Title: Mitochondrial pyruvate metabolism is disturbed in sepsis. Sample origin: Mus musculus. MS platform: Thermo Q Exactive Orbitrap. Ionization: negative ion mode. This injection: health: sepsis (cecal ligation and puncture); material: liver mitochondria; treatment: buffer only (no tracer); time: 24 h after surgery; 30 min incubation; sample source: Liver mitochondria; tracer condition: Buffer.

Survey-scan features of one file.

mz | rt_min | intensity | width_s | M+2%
85.029 | 32.52 | 7.5e5 | 7 | -
455.421 | 32.53 | 1.8e6 | 16 | -
393.292 | 32.53 | 5.4e5 | 26 | -
346.284 | 32.54 | 1.2e6 | 4 | -
469.401 | 32.54 | 1.2e6 | 16 | -
639.539 | 32.54 | 1.0e6 | 14 | -
588.430 | 32.54 | 6.8e5 | 24 | -
419.318 | 32.54 | 6.6e5 | 142 | -
329.198 | 32.54 | 6.1e5 | 16 | -
415.305 | 32.55 | 1.9e6 | 14 | -
534.464 | 32.55 | 8.6e5 | 15 | -
98.061 | 32.56 | 6.1e5 | 23 | -
640.542 | 32.57 | 4.6e5 | 14 | -
353.315 | 32.58 | 4.6e6 | 14 | -
590.446 | 32.58 | 1.6e6 | 21 | -
339.300 | 32.58 | 9.6e5 | 41 | -
212.080 | 32.58 | 5.6e5 | 12 | -
212.070 | 32.60 | 5.7e5 | 27 | -
346.284 | 32.61 | 1.3e6 | 5 | -
487.375 | 32.61 | 1.1e6 | 20 | -
609.321 | 32.61 | 6.1e5 | 18 | -
401.337 | 32.65 | 9.5e5 | 46 | -
323.305 | 32.65 | 7.7e5 | 22 | -
383.326 | 32.65 | 4.6e5 | 23 | -
346.284 | 32.66 | 1.2e6 | 2 | -
789.469 | 32.66 | 7.3e5 | 13 | -
454.353 | 32.66 | 5.2e5 | 29 | -
394.331 | 32.68 | 7.9e5 | 16 | -
161.046 | 32.70 | 7.6e6 | 16 | -
331.266 | 32.70 | 7.4e6 | 82 | -
123.012 | 32.70 | 2.0e6 | 144 | -
346.284 | 32.70 | 1.4e6 | 3 | -
432.384 | 32.70 | 9.6e5 | 15 | -
341.315 | 32.70 | 8.1e5 | 17 | -
212.080 | 32.71 | 5.4e5 | 13 | -
85.029 | 32.72 | 8.8e5 | 5 | -
819.593 | 32.72 | 8.5e5 | 91 | -
729.470 | 32.73 | 5.0e5 | 12 | -
539.370 | 32.73 | 4.6e5 | 17 | -
346.285 | 32.76 | 1.4e6 | 9 | -
